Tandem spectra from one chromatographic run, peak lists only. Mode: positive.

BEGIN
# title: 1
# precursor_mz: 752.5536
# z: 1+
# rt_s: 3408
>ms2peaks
734.6605/61  733.6990/9  611.6085/45
394.3164/38  393.3293/63  392.3276/47
391.3447/5  390.3163/100  389.3499/14
388.3443/17  387.3109/9  366.2898/20
365.2907/43  364.2962/35  363.3387/30
361.3429/12  360.3084/19  359.3110/10
END

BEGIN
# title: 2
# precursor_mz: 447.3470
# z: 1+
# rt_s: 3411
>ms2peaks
430.8947/3  429.5157/7  307.1491/35
289.0634/100  148.9496/9  141.0223/83
99.0271/20  85.0284/24
END

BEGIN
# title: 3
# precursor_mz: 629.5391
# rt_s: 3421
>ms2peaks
343.3088/40  342.3149/100  341.3090/62
270.1893/6  269.1634/5  203.1384/3
END

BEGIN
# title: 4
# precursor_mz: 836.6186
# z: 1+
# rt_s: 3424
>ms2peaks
777.5585/9  776.5795/12  651.5981/16
183.9436/100
END

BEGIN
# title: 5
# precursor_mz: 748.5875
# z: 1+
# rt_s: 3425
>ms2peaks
705.6374/20  650.6493/4  649.6499/4
607.6806/9  385.3383/5  364.2901/11
184.0348/100
END

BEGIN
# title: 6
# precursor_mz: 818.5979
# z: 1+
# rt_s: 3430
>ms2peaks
775.6104/10  774.6374/9  759.6298/63
758.6662/9  677.6411/14  676.6489/7
633.7002/18  550.4195/16  184.0474/100
END

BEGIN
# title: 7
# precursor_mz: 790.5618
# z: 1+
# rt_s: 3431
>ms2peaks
747.5236/34  731.4916/6  649.5709/35
605.6116/100  183.9942/7
END

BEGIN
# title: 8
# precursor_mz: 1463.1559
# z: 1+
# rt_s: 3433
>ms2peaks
1405.1490/7  927.7001/8  903.7246/5
759.6892/3  758.6854/14  746.6521/12
745.6505/21  744.6633/75  734.6787/12
733.6987/3  720.6825/100  719.8065/23
718.7130/13
END

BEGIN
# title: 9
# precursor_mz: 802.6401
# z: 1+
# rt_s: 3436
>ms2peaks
784.6948/6  743.6826/4  603.5566/9
442.4300/4  416.3929/10  413.3961/8
390.2692/17  387.2925/3  185.9649/5
184.9880/21  183.9567/100
END

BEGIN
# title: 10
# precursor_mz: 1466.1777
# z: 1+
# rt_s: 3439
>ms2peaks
1407.1844/11  929.7356/8  928.7190/8
904.7384/4  903.7339/4  760.6998/11
759.7111/13  758.6817/6  746.6765/59
745.7070/65  744.7054/36  736.7079/6
735.7271/11  734.6843/9  722.6675/53
721.6794/100  720.7099/81  719.8537/4
END

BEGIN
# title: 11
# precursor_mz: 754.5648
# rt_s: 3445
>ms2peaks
736.6888/34  735.6832/7  711.6161/13
695.6122/16  613.6630/32  392.3186/9
391.3544/46  390.3653/55  389.3774/22
366.2970/45  365.3180/100  364.3343/80
266.3126/4
END

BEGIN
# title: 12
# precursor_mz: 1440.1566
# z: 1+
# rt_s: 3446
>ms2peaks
1381.2408/3  903.8243/9  734.7500/16
722.7296/4  721.7152/15  720.7547/100
719.9821/14  718.7419/8
END

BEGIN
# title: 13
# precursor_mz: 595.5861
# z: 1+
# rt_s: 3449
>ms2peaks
577.6692/15  537.6170/100
END

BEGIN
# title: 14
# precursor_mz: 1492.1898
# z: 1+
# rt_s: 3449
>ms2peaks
1433.0527/6  929.6810/9  774.6366/3
761.6573/4  760.6619/17  759.6602/4
748.6168/18  747.6274/33  746.6882/100
745.8079/26  744.7162/14
END

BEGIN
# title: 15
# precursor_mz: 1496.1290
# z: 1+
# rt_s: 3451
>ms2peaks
198.0886/4  186.0778/10  185.0771/21
184.0734/100  124.9999/6
END

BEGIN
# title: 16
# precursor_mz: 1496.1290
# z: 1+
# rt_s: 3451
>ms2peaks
1137.6896/100  1136.7277/56  1125.5656/23
1124.7914/61  1123.8898/41  790.6739/21
777.8147/44  776.7717/79  775.7909/73
774.6953/29  750.7245/38  749.7529/70
748.7257/93  747.6845/76  723.7622/29
722.7895/90  721.7936/68  720.6870/39
END

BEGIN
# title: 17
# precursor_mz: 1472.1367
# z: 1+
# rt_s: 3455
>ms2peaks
1112.3892/30  916.9172/28  885.9690/33
796.7070/63  769.7056/25  768.9623/23
750.8796/80  749.8250/50  747.8638/29
746.7857/67  740.8329/40  739.6069/22
724.7427/48  723.6719/100  722.7162/92
720.7610/38  677.5449/35  629.8027/30
END

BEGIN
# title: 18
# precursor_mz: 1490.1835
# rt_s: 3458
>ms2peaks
1431.0759/5  929.6913/5  927.6261/8
770.6708/4  760.6675/11  758.6241/13
746.6425/100  745.7944/8  744.6354/63
720.6946/5
END

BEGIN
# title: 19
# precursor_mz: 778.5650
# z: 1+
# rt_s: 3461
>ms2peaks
760.6105/39  759.6288/12  637.5947/3
464.4493/4  394.2944/44  393.3094/100
392.2981/77  390.2939/92  389.3215/34
387.3002/23  386.3081/37  385.3147/21
END

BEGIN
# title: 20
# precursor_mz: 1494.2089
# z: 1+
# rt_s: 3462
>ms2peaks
186.0779/4  185.0771/14  184.0734/100
124.9999/12  98.9840/5
END

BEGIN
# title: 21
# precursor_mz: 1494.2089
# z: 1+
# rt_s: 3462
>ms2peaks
1435.3235/6  931.8041/6  930.8303/9
929.7544/4  762.7529/10  761.7668/16
760.7294/10  748.7433/53  747.7572/100
746.7654/59
END

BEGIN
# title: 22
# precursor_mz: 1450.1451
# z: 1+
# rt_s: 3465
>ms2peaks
748.7679/85  747.7164/100  746.6940/70
END

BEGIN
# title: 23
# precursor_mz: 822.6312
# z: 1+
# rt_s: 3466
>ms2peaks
822.6252/3  763.5418/17  639.5792/4
184.9324/10  183.9584/100
END

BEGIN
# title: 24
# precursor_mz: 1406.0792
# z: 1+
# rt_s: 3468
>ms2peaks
926.8734/27  925.9258/25  924.9843/8
704.6169/58  703.6157/100  702.5927/59
685.6689/4  563.6283/7  562.6004/14
561.5520/9  366.3546/4  365.2948/21
364.2962/38  340.3535/10  339.3235/15
END

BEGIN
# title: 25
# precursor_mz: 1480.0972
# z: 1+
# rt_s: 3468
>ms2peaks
1421.1658/10  1334.0111/10  943.8333/9
917.6676/9  778.6843/26  777.6034/14
776.8767/10  774.6929/7  760.6766/27
748.6525/18  747.6432/38  746.5907/100
734.6078/61  733.6825/14  732.7727/15
720.6015/48  703.6728/6  392.3723/8
END

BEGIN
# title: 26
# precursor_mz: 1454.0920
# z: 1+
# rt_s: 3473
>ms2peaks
948.8431/3  389.3057/40  364.2611/13
363.2876/4  361.2733/8  339.2899/43
279.2688/7  266.2838/7  190.7777/3
185.0768/6  184.0734/100  135.1159/4
125.0003/5  121.1012/5  95.0857/4
93.0698/4
END

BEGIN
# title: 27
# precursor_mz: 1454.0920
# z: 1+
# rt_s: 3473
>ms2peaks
974.7784/13  953.0009/4  924.8226/9
752.5682/100  734.6392/4  702.5893/30
611.6226/9  561.5739/6  392.3289/6
390.2866/4  389.3248/11  364.2609/24
339.2845/4
END

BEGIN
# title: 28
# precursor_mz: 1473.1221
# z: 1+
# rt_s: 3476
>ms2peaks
1456.1136/31  1351.0471/11  1281.0461/8
1207.9081/7  995.0153/20  954.6581/11
892.6451/9  772.7352/100  771.7899/48
770.6785/20  766.9559/9  746.7333/23
730.8380/8  704.6777/8  702.7789/11
631.7430/17  630.7981/34  629.7832/40
END

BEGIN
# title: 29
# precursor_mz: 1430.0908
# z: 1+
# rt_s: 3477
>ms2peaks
390.2780/10  365.2672/3  364.2624/8
340.2930/33  339.2897/100  279.2684/5
266.2853/3  265.2536/4  135.1172/4
121.1012/5  109.1011/4  95.0853/5
END

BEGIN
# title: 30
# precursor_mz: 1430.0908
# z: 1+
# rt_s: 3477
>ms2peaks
951.8737/52  950.8566/31  729.6384/96
728.6134/100  711.6100/5  703.6062/53
702.5826/62  588.6312/13  587.6173/15
562.6019/8  561.6010/10  462.3403/5
391.2612/20  390.2814/50  365.2594/10
364.2328/27  340.3023/9  339.2859/27
END

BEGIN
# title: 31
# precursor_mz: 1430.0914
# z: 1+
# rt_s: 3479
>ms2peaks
950.8030/43  728.5847/100  710.6566/4
702.5822/61  684.6353/3  587.6013/14
561.6008/9  462.3507/3  390.2851/34
364.2740/19  339.3011/18
END

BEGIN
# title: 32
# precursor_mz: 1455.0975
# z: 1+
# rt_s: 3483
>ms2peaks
976.7374/31  754.5879/20  753.6429/9
752.6573/7  728.5317/100  710.5312/4
702.5550/4  613.5801/12  587.5530/13
390.2463/34  339.2362/11
END

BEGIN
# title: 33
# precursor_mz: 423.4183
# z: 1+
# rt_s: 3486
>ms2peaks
369.4163/100  351.4182/4  349.4036/13
END

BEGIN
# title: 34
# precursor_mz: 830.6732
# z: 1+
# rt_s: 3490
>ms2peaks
813.6854/11  812.6896/30  803.5624/4
787.6492/29  774.5558/4  772.7067/22
771.5522/100  768.7248/3  708.6790/4
689.6393/46  647.6368/5  645.6538/70
631.6513/95  629.6269/5  605.6992/7
444.4197/6  183.9754/36
END

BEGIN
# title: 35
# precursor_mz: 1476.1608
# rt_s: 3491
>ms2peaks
1416.2382/22  1234.0707/15  997.1232/17
956.8208/15  897.4020/19  784.8058/16
773.6808/33  772.8557/50  758.7301/46
747.6401/32  746.7108/61  744.7115/58
732.7383/100  731.6951/18  731.0008/35
724.7784/18  704.0457/15  524.3568/15
END

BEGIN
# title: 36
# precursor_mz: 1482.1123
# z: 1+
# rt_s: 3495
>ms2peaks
1423.1354/8  945.7233/10  776.6879/16
763.7407/11  762.6490/57  752.6149/6
748.6970/13  747.7217/18  736.7184/8
735.6721/18  734.7125/18  730.6915/7
729.6848/8  728.6644/8  721.6504/8
720.6718/100  719.7128/12  392.3670/6
END

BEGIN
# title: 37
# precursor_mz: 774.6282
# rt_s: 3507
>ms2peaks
731.6057/100  651.6328/8  633.6176/18
481.3083/4  414.3239/8  184.9871/9
184.0117/53
END

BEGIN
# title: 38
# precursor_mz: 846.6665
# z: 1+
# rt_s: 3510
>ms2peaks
788.7402/100  787.7103/51  786.7573/10
705.6731/7  661.7527/24  309.2704/6
283.3093/5  183.9879/13
END

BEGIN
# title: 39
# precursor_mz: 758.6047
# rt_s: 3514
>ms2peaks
698.6230/4  660.6533/10  659.6448/10
617.6781/20  504.4133/6  489.3132/6
184.0126/100
END

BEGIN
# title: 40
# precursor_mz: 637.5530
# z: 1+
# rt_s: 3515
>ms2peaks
619.6512/26  601.6873/3  581.3424/17
333.3509/3  311.3181/5  307.3056/100
305.3540/7  289.2650/4
END

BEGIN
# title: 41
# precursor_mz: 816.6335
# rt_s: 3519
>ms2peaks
773.5848/13  757.6104/18  693.5386/4
185.9866/10  184.9974/25  184.0226/100
END

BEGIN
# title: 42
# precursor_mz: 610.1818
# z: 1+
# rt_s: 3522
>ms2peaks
418.9953/5  415.0372/10  400.9847/15
355.0701/100  344.9767/3  299.0618/13
285.0100/20  281.0515/21  266.9992/12
239.0952/9  221.0846/31  149.0450/14
147.0658/5
END

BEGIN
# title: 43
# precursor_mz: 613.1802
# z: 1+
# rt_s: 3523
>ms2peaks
403.9826/61  402.9825/46  358.0682/69
357.0677/72  356.0708/54  287.0072/92
286.0100/81  285.0101/83  283.0490/48
282.0522/46  281.0516/42  268.9962/53
267.9998/47  266.9992/44  223.0812/44
222.0855/54  221.0845/87  149.0451/100
END

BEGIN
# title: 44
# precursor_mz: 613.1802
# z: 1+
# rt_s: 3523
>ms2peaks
596.1365/5  580.1466/11  374.0946/5
373.0870/5  372.1721/4  358.0423/89
357.0676/100  356.0761/75  355.0806/42
283.0227/5  282.0295/3  281.0155/4
222.0326/4  221.0388/5
END

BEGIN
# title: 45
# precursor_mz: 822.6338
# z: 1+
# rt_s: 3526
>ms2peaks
681.6624/18  184.0109/100
END

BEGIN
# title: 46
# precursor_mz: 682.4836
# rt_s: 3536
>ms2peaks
665.6168/100  664.8069/36  647.4310/4
638.5858/6  626.4824/10  625.4608/15
624.4585/5  584.7070/14  534.0733/5
523.7079/5  502.6769/9  500.5002/5
400.4142/7  396.3837/5  347.2710/6
297.3502/35  283.2853/30  177.1264/13
END

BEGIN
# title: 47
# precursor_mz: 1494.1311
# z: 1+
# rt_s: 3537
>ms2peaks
788.8992/4  748.7349/38  747.6813/71
746.7038/54  745.7882/4  607.6853/50
606.6753/100  605.6185/72
END

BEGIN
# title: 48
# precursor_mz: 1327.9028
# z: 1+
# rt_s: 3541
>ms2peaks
665.5312/54  664.5652/100  663.5408/58
662.8799/4  609.4651/15  608.4866/33
607.4319/18  553.3978/9  552.4100/23
551.3398/21  497.3253/9  496.3253/31
495.3473/27  440.2381/6  439.2288/7
END

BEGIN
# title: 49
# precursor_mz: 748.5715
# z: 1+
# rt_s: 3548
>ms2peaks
607.6207/100  606.6678/13  605.6466/7
184.9931/5  183.9879/21
END

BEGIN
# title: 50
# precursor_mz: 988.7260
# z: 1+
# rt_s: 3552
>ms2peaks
971.7974/18  970.9315/100  958.4274/17
930.7834/27  928.8320/58  921.5877/28
914.8557/18  903.8325/17  862.5459/15
857.6658/19  836.8270/22  810.8325/49
710.0735/17  663.5588/15  646.7377/38
639.7685/16  428.2617/17  354.2877/18
END

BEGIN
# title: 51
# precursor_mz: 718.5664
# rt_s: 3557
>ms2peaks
700.6588/33  699.6705/12  577.6198/48
394.3438/14  393.3531/28  392.3687/18
380.3176/48  379.3347/100  378.3398/73
366.2993/5  365.3034/11  364.3105/9
341.3322/14  340.3331/25  339.3224/18
326.3179/5  325.3277/4  184.0052/54
END

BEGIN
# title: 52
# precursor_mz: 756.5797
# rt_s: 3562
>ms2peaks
697.5177/9  615.5710/5  551.5466/3
394.2989/10  393.2963/19  392.2941/11
391.3212/4  365.2959/63  364.2933/100
363.2902/56  295.3193/4  294.3161/3
184.0735/6  146.9820/4  95.0854/4
END

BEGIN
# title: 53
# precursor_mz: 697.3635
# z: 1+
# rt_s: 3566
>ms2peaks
680.2884/63  678.5151/4  592.7456/7
354.3790/3  340.0399/27  326.3551/4
323.3605/100  305.3424/19
END

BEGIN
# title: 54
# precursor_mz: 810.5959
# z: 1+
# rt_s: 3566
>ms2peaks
810.6008/6  752.5306/3  751.5247/18
628.5367/10  627.5327/71  606.5544/7
605.5515/49  467.2542/6  184.0735/48
146.9820/100
END

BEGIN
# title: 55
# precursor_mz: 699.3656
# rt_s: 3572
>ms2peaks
682.3179/100  680.4532/5  594.9494/6
593.7890/16  342.0597/15  341.1423/9
340.0300/15  324.3716/32  323.3478/67
307.3564/6  306.3756/3  305.3532/15
END

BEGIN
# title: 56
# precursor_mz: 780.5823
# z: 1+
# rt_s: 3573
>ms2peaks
762.6619/34  761.6630/13  721.5855/29
639.6389/100  422.3746/9  421.3605/17
420.3575/12  418.3606/60  394.3147/35
393.3303/84  392.3568/73  391.4114/8
390.3286/20  389.3462/18  388.3328/30
387.3481/17  364.2888/6  363.3227/14
END

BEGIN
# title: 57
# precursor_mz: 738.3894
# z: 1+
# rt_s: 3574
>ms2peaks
720.6053/5  695.5431/100  615.5885/3
597.5539/5  400.2765/6  378.2693/11
295.3403/11  294.2762/12
END

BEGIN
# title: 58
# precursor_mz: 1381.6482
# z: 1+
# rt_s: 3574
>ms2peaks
1377.4351/38  1159.9966/40  1126.7665/39
519.9173/39  499.1835/34  495.9884/31
403.0870/42  327.3461/35  326.3430/36
311.3585/38  282.2199/34  184.0731/100
183.9872/37  155.8214/35  155.0941/32
108.1000/37  104.1188/45
END

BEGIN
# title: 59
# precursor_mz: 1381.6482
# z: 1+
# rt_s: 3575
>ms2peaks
1364.1702/11  1357.6470/17  1345.0900/7
1338.2427/8  1226.1428/8  1163.9810/7
1114.0554/7  1037.9785/8  998.8137/10
886.6077/8  816.9226/6  815.5536/42
814.5956/100  790.1920/7  778.6567/7
769.7861/8  568.7292/10  567.4700/8
END

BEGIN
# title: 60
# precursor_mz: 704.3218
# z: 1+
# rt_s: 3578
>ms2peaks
704.3229/100  479.8197/15  429.1825/12
414.4286/11  394.4851/11  340.2944/11
321.0360/13  291.8137/14  221.1967/11
217.2495/12  215.8050/11  214.1238/11
210.7723/12  184.0735/96  165.9605/12
138.1257/12  134.0869/11
END

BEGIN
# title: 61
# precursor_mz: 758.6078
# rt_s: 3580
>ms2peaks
740.7158/5  699.5994/6  698.5864/6
660.6852/10  659.6082/3  617.6334/12
596.6461/14  504.4087/5  395.4064/4
394.2903/6  393.3511/5  184.0010/100
END

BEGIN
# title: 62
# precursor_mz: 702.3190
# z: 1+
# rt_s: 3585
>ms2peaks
684.6144/12  392.2849/5  364.2824/100
339.2823/27
END

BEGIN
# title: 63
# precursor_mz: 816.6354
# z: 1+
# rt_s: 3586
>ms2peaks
798.8045/3  773.6566/7  757.5863/17
693.4998/7  631.6369/17  186.0027/8
184.9944/28  184.0127/100
END

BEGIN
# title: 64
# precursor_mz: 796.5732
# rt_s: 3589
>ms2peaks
655.5673/26  369.3369/13  184.0735/100
END

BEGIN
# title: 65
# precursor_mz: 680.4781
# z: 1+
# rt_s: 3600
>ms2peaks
663.5497/40  662.6520/100  661.8973/10
648.6742/6  645.8386/7  644.6878/9
635.4046/5  634.7420/7  624.5614/31
622.7008/24  620.7475/13  583.6931/9
568.4852/5  561.6398/7  557.6246/8
535.5750/12  309.2472/6  297.3398/13
END

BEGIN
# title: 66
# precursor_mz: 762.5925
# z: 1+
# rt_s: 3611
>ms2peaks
663.5087/9  638.6270/7  637.6274/5
621.6966/4  294.3073/14  186.0463/4
184.9463/13  183.9973/100
END

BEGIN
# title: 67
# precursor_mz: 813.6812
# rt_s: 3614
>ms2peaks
795.6097/8  771.5931/4  755.6735/4
754.6661/9  753.5784/23  752.7209/3
726.6377/5  715.6494/6  628.5779/30
627.6679/4  606.6191/6  207.9694/7
183.9909/100
END

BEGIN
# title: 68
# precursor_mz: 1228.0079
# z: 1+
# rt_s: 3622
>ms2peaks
1210.0361/50  1193.2230/6  1192.2855/5
1184.8330/7  1171.9510/5  1168.1959/15
1166.3116/6  1130.0074/4  1011.9053/6
899.8574/8  864.8672/7  814.7674/5
801.7920/5  795.6187/4  760.7687/100
590.6761/4  579.2495/4  468.7298/7
END

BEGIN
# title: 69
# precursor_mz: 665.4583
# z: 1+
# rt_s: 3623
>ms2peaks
665.4570/4  609.3980/32  608.3946/6
553.3353/100  552.3325/43  551.3268/4
497.2723/21  496.2695/15
END

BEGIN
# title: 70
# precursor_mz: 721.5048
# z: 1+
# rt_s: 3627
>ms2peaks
703.7669/4  623.7321/3  580.6411/4
565.6796/6  184.9648/12  184.0195/100
END

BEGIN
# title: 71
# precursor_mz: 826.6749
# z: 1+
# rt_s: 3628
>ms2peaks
783.5297/14  685.5535/15  627.5350/3
605.5504/4  487.2224/6  335.3318/3
222.0141/8  186.0779/6  185.0771/17
184.0735/100  164.0085/8  146.9819/4
120.9662/8
END

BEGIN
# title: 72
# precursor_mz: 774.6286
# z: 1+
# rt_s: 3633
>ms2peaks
774.6247/35  505.3932/5  185.9560/3
184.9542/18  184.0169/100
END

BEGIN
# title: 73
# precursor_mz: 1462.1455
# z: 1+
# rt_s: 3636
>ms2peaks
1444.1628/22  1332.0532/11  1161.7249/15
1129.8636/14  982.9502/29  982.0269/53
887.5756/13  797.5710/12  756.7574/14
732.9225/26  731.7701/100  730.7701/64
729.9166/16  393.2257/22  368.3728/11
364.2156/17  340.3205/16  339.2756/23
END

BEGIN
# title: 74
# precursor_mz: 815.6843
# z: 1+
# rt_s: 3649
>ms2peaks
797.6903/23  185.9654/7  184.9624/24
183.9730/100
END

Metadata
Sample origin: Homo sapiens
Mass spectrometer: LTQ Orbitrap Velos
Treatment: mock infection
Method: lipidomics, positive mode
Material: Calu-3 2B4 cells
Time: 12 hours
Title: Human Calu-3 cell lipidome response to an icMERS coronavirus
